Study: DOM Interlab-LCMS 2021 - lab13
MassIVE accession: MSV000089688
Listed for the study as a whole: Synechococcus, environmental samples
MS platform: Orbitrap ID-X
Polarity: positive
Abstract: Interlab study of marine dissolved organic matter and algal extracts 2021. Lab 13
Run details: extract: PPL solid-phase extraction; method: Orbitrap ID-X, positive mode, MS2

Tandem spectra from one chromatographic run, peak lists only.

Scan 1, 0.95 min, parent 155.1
S, 20-100% at m/z 132.1 114.1 91.0 73.0.
M, 5-20% at m/z 155.3 114.2 109.1.
W, 0-5% at m/z 95.1 67.1.

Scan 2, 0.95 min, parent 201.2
S, 20-100% at m/z 160.1 132.1 116.1.
M, 5-20% at m/z 201.3 186.3 178.2 151.2 150.1 123.2 114.1 95.2 81.2.
W, 0-5% at m/z 201.3 142.1 134.1 73.0 60.1 57.0.

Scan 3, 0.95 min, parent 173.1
S, 20-100% at m/z 173.2 150.1 150.1 132.1 132.1 115.1 114.1 99.1 91.0 91.0 73.0.
M, 5-20% at m/z 173.3 173.3 173.1 168.1 155.1 150.2 127.2 127.1 122.1 113.2 109.2 109.0 95.1 92.0 85.1 71.1 67.1 56.0 55.1.
W, 0-5% at m/z 137.2 123.2 120.1 109.1 99.1 95.2.

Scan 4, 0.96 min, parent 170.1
S, 20-100% at m/z 170.3 129.1 128.2 115.1 111.2 110.2 97.1 84.1 83.1 56.0.
M, 5-20% at m/z 170.3 170.2 152.3 147.1 126.2 98.2 93.1 92.1 86.1 82.1 55.1.
W, 0-5% at m/z 170.2 69.1.

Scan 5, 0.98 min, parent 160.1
S, 20-100% at m/z 150.1 132.1 114.1 73.0.
M, 5-20% at m/z 160.3 160.2 155.1 134.1 116.1 109.1 91.0 60.1 57.0.
W, 0-5% at m/z 98.2 86.1 74.1 71.0 59.1.

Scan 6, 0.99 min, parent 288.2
S, 20-100% at m/z 265.1 237.1 227.1 209.1.
M, 5-20% at m/z 255.1 247.1 239.4 191.1 181.1 173.5.
W, 0-5% at m/z 288.4 283.2 219.1 208.2 202.1 190.2 173.0 121.1 107.2 86.1.

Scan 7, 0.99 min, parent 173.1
S, 20-100% at m/z 173.2 150.1 150.1 132.1 132.1 115.1 114.1 99.1 91.0 91.0 73.0.
M, 5-20% at m/z 173.5 173.3 173.1 168.1 155.2 155.1 120.1 113.2 109.2 109.0 92.0 89.1 85.1 71.1 71.0 67.1 56.0 55.1.
W, 0-5% at m/z 127.2 127.1 123.2 109.1 86.2 85.1 81.2.

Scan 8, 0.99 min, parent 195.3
S, 20-100% at m/z 179.3 137.2 132.1 123.2 115.1 115.1 114.1 91.0 73.0.
M, 5-20% at m/z 165.3 156.1 151.3 137.2 133.2 133.1 133.1 133.1 119.2 109.2 107.2 105.2 95.2 92.0 91.1 81.2 81.1 74.0 69.1 67.1.
W, 0-5% at m/z 156.1 128.1 109.1 55.1.

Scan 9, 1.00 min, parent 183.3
S, 20-100% at m/z 114.1.
M, 5-20% at m/z 160.1 142.1 132.1 98.1 91.0 73.0 57.0.
W, 0-5% at m/z 123.2 119.1.

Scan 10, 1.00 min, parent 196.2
S, 20-100% at m/z 132.1 114.1 91.0 73.0.
M, 5-20% at m/z 155.1 109.1.
W, 0-5% at m/z 196.3 173.2 150.1.

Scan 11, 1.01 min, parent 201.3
S, 20-100% at m/z 160.1 132.1 116.1.
M, 5-20% at m/z 178.2 150.1 114.1.
W, 0-5% at m/z 201.3 156.1 151.2 142.1 134.1 123.2 95.2 81.2 73.0 60.1 57.0.

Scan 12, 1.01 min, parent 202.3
S, 20-100% at m/z 202.4 102.2 62.1.
M, 5-20% at m/z 85.1.
W, 0-5% at m/z 202.3 146.3 142.2 123.2 84.2 81.2 57.1.

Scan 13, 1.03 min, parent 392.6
S, 20-100% at m/z 392.6 392.6 188.3 170.2 150.2 149.2 126.2.
M, 5-20% at m/z 375.5 246.3 194.3 187.3 178.2 168.2 167.2 154.2 152.2 146.2 138.2 135.2 128.2 127.2 110.2 84.1 71.2.

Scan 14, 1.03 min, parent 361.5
S, 20-100% at m/z 361.5 269.4.
M, 5-20% at m/z 346.5 328.5 296.4.
W, 0-5% at m/z 331.5 316.4 315.4 297.4 293.4 287.4 270.4 268.4 244.3 213.3 184.3.

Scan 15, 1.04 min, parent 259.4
S, 20-100% at m/z 259.4 244.3 184.3.
M, 5-20% at m/z 213.3 185.3.
W, 0-5% at m/z 259.4 241.4 223.3 212.3 211.3 208.3 199.3 183.3 170.2 163.2 151.2.

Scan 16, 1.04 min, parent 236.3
S, 20-100% at m/z 204.3 186.3 144.2 138.2 126.2 84.1.
M, 5-20% at m/z 236.4 168.2 98.2 97.1 96.1 60.1.
W, 0-5% at m/z 236.4 236.3 127.2 109.1.

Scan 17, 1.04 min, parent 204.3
S, 20-100% at m/z 144.2 138.2 126.2 96.1 84.1.
M, 5-20% at m/z 204.3 204.3 186.3 168.2 109.1 98.2 97.1 60.1.
W, 0-5% at m/z 127.2 81.1 69.1.

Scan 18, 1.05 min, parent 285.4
S, 20-100% at m/z 285.4.
M, 5-20% at m/z 270.4 252.4 239.4 239.3 225.3 224.3 197.3.
W, 0-5% at m/z 285.5 285.4 253.4 226.4 195.3 193.3 178.3 138.2.

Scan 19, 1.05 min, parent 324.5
S, 20-100% at m/z 324.5 306.5 292.4 274.4 160.3 146.2 130.2 85.1 74.1.
M, 5-20% at m/z 324.5 324.5 145.2 139.2 128.2 127.2 118.2 116.2 115.2 98.2 97.1 87.1 84.1 69.1.
W, 0-5% at m/z 81.1.

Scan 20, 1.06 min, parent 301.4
S, 20-100% at m/z 301.5 301.5 301.4 173.5.
M, 5-20% at m/z 301.4 301.4 283.4 255.1 227.1 213.3 168.2 152.2 111.2 98.2 86.2 84.2 83.1 70.1.
W, 0-5% at m/z 200.2 127.2 121.1 73.1.

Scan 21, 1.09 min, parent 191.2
S, 20-100% at m/z 129.1 99.1 93.1 65.1.
M, 5-20% at m/z 191.2 111.2 73.1 63.1.
W, 0-5% at m/z 191.3 83.1.

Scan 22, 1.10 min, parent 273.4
S, 20-100% at m/z 273.4 273.4 273.4 256.4.
M, 5-20% at m/z 273.4 258.4 255.4 245.4 241.4 227.3 220.4 184.3 132.1 111.2 88.2 84.1 83.1.
W, 0-5% at m/z 135.2 85.1 69.1.

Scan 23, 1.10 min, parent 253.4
S, 20-100% at m/z 198.3.
M, 5-20% at m/z 236.4 236.4 236.3 222.3 208.3 195.3 194.3 194.3 187.2 180.3 180.2 173.5 169.2 146.8 128.1 127.2 121.2 114.1 97.1 95.1 93.1 93.0 87.1 85.1 58.1.

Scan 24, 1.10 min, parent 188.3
S, 20-100% at m/z 146.2 129.2 128.2 111.2 86.1 85.1 84.1 83.1 72.1 60.1 55.1.
M, 5-20% at m/z 188.3 188.3 170.2 126.2 110.2 57.1.

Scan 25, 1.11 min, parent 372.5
S, 20-100% at m/z 155.2 141.2 111.2 85.1 75.1.
M, 5-20% at m/z 372.5 305.4 287.4 269.3 201.2 177.3 173.2 159.2 159.2 147.2 145.2 129.2 127.2 113.1 101.2 99.1 97.1 95.1 87.1 83.1 73.1 71.1 69.1.
W, 0-5% at m/z 372.5 191.2 143.2 142.2 141.2 131.2 115.2 71.1.

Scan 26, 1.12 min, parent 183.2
S, 20-100% at m/z 132.1 114.1 73.0.
M, 5-20% at m/z 183.3 160.1 155.1 142.1 119.1 91.0 57.0.
W, 0-5% at m/z 123.2.

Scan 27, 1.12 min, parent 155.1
S, 20-100% at m/z 132.1 114.1 91.0 73.0.
M, 5-20% at m/z 114.2 109.1 95.1.
W, 0-5% at m/z 155.3 67.1.

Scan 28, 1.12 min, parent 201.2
S, 20-100% at m/z 160.1 132.1 116.1.
M, 5-20% at m/z 201.3 178.2 151.2 150.1 134.1 123.2 114.1 95.2 81.2 70.1.
W, 0-5% at m/z 201.3 201.3 186.2 142.1 84.1 73.0 60.1 57.0.

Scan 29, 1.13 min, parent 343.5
S, 20-100% at m/z 343.5.
M, 5-20% at m/z 328.5 310.4 297.4 297.4 283.4 282.4 255.4.
W, 0-5% at m/z 311.4 284.4 265.4 253.4 247.4 193.3 173.5 138.2 85.1.

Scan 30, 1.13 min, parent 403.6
S, 20-100% at m/z 403.6 403.6 403.6 372.5 369.4 363.5 344.5 323.4 236.3 194.3 155.2 146.9 138.2 129.1 127.2 126.2 111.2 110.2.
M, 5-20% at m/z 403.5 354.5 312.5 305.4 176.2 157.2 156.2 146.9 146.8 146.1 139.1 117.0 99.1 97.1 85.1 75.0 70.1 64.0.

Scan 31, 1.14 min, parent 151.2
S, 20-100% at m/z 89.1.
M, 5-20% at m/z 151.3 151.2 151.2 151.2 123.2 98.6 96.1 95.2 87.1.
W, 0-5% at m/z 114.1 105.2 95.1 91.1 81.2 67.1.

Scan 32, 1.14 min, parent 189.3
S, 20-100% at m/z 189.3 189.3 189.3 189.3 166.2 149.2 148.2 112.2 86.2 86.1 85.1 85.1 83.2 81.2 72.2 55.1.
M, 5-20% at m/z 189.2 167.2 149.1 146.9 138.2 127.2 109.2 84.1 83.1 69.1 60.1.

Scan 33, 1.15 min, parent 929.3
S, 20-100% at m/z 173.5 173.5.
M, 5-20% at m/z 503.1 483.4 309.4 298.4 266.4 265.4 258.5 256.0 210.3 201.3 177.3 145.2 144.1 144.1 142.7 130.8 126.2 118.9 115.2 110.0 100.9 97.1.
W, 0-5% at m/z 116.0 107.5 107.2 95.9.

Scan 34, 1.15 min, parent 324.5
S, 20-100% at m/z 324.5 324.5 292.4 130.2 87.1.
M, 5-20% at m/z 324.5 324.5 293.4 274.4 260.4 167.2 146.2 127.2 98.2 88.2 85.1 84.1 74.1 60.1.
W, 0-5% at m/z 181.2 115.2 97.1 81.1 69.1.

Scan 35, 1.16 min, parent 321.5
S, 20-100% at m/z 321.5 321.5 321.5 321.4 290.4 289.4 271.4 254.4 253.4 235.3 195.3 194.3 193.3 177.2 162.3 135.2 70.1.
M, 5-20% at m/z 154.2 85.1.

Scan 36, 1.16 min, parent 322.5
S, 20-100% at m/z 322.5 322.5 322.5 290.4 162.3 70.1.
M, 5-20% at m/z 322.4 305.5 305.4 290.4 282.4 175.3 173.5 114.2 111.2 87.1 85.1.
W, 0-5% at m/z 181.2 139.2 135.2 127.2 97.1 69.1.

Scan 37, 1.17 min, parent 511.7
S, 20-100% at m/z 495.7 495.6 494.7 477.6 287.4 261.4 243.3 235.3 217.3 204.3 199.3 181.2 173.5 167.2 160.3 131.2 131.2 111.2 97.1 95.1 85.1 83.1.
M, 5-20% at m/z 477.6 459.5 214.0 182.9 182.1 160.2 154.2 146.9 146.9 146.8 126.2 81.1.

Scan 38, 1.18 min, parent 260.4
S, 20-100% at m/z 260.4 214.3 152.2.
M, 5-20% at m/z 224.3 212.3 200.3 186.3 182.3 164.2 160.3 154.2 136.2 124.2 122.2.
W, 0-5% at m/z 210.3 154.2 150.2 137.2 101.1.

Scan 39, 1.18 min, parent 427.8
S, 20-100% at m/z 427.6 269.5 173.5 147.2 129.2 111.2 101.2 85.2 71.2.
M, 5-20% at m/z 427.6 427.6 392.5 287.5 270.5 173.5 169.2 139.2 127.2 126.2 115.2 97.1 85.1 83.1.

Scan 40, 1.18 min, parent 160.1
S, 20-100% at m/z 160.2.
M, 5-20% at m/z 132.2 132.1 130.2 114.1 73.0 57.0.
W, 0-5% at m/z 160.3 160.3 150.1 146.9 143.2 142.2 142.1 131.2 119.1 118.2 117.2 116.1 115.2 91.0 71.0 60.1.
